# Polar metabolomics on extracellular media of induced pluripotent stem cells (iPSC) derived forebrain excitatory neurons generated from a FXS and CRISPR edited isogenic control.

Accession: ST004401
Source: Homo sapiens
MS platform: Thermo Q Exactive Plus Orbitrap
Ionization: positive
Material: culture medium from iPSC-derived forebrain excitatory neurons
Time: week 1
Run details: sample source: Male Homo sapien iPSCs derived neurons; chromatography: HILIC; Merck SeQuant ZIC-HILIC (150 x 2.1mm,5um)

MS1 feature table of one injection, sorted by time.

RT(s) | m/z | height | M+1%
524 | 163.098 | 6.3e4 | -
524 | 305.070 | 5.5e4 | -
524 | 274.088 | 5.4e4 | -
524 | 404.063 | 4.7e4 | -
524 | 288.192 | 4.6e4 | -
524 | 214.012 | 4.0e4 | -
524 | 481.093 | 3.6e4 | -
525 | 255.044 | 2.8e5 | -
525 | 361.101 | 1.7e5 | -
525 | 249.039 | 1.7e5 | -
525 | 339.021 | 1.3e5 | -
525 | 244.078 | 6.8e4 | -
525 | 503.076 | 6.4e4 | -
525 | 203.114 | 5.1e4 | -
525 | 146.060 | 3.6e4 | -
525 | 525.070 | 3.6e4 | -
525 | 164.107 | 2.9e4 | -
527 | 153.077 | 4.5e5 | -
527 | 233.062 | 3.0e5 | -
527 | 277.038 | 1.7e5 | -
527 | 290.066 | 1.3e5 | -
527 | 382.068 | 1.2e5 | -
527 | 398.045 | 1.1e5 | -
527 | 214.067 | 1.0e5 | -
527 | 88.058 | 9.5e4 | -
527 | 319.034 | 7.2e4 | -
527 | 139.988 | 6.4e4 | -
527 | 156.015 | 6.2e4 | -
527 | 288.994 | 6.0e4 | -
527 | 411.128 | 5.4e4 | -
527 | 376.051 | 4.7e4 | -
527 | 179.118 | 4.7e4 | -
527 | 175.090 | 4.0e4 | -
527 | 163.075 | 3.2e4 | -
528 | 156.071 | 4.5e5 | -
528 | 76.040 | 2.0e5 | -
528 | 156.085 | 1.8e5 | -
528 | 317.039 | 1.7e5 | -
528 | 115.089 | 1.6e5 | -
528 | 148.060 | 1.3e5 | -
